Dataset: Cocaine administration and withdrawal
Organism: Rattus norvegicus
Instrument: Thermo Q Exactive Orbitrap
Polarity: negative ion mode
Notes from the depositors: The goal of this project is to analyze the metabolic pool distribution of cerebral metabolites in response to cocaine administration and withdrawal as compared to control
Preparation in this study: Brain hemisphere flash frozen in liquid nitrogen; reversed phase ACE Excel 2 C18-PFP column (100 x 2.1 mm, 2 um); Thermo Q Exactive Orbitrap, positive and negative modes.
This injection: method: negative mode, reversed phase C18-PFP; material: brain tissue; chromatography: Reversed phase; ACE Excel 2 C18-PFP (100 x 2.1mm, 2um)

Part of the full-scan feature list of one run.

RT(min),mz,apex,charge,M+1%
0.78,528.0,8.1e3,-,-
0.78,259.3,6.7e3,-,-
0.78,274.2,6.6e3,-,-
0.78,251.2,2.2e4,-,-
0.78,299.1,1.9e4,1,32
0.78,351.1,1.0e4,-,-
0.78,239.1,9.3e3,-,-
0.78,532.0,9.2e3,-,-
0.78,196.0,7.9e3,-,-
0.79,485.0,1.5e4,1,27
0.79,605.1,6.5e3,-,-
0.79,435.2,6.5e3,-,-
0.79,691.1,6.2e3,-,-
0.80,425.0,3.5e4,1,33
0.80,756.8,2.7e4,-,-
0.80,262.1,8.2e3,-,-
0.81,256.2,2.8e4,-,-
0.81,335.2,2.6e4,1,17
0.81,601.1,1.9e4,1,28
0.81,181.1,1.7e4,-,-
0.81,839.2,1.6e4,1,35
0.81,845.0,1.2e4,-,-
0.81,86.0,8.5e3,-,-
0.81,424.3,8.4e3,-,-
0.81,685.1,7.3e3,1,47
0.81,892.8,3.1e4,1,23
0.81,705.1,1.3e4,-,-
0.82,201.0,9.7e3,-,-
0.82,321.1,6.9e3,1,27
0.83,196.1,1.6e4,-,-
0.83,292.1,1.2e4,1,23
0.83,770.1,1.1e4,1,35
0.83,334.2,6.9e3,-,-
0.84,197.0,2.6e4,1,12
0.84,236.1,2.1e4,-,-
0.84,325.2,1.1e4,1,16
0.84,647.0,1.1e4,1,37
0.84,288.2,7.6e3,-,-
0.84,215.1,1.4e4,-,-
0.84,206.0,9.5e3,-,-
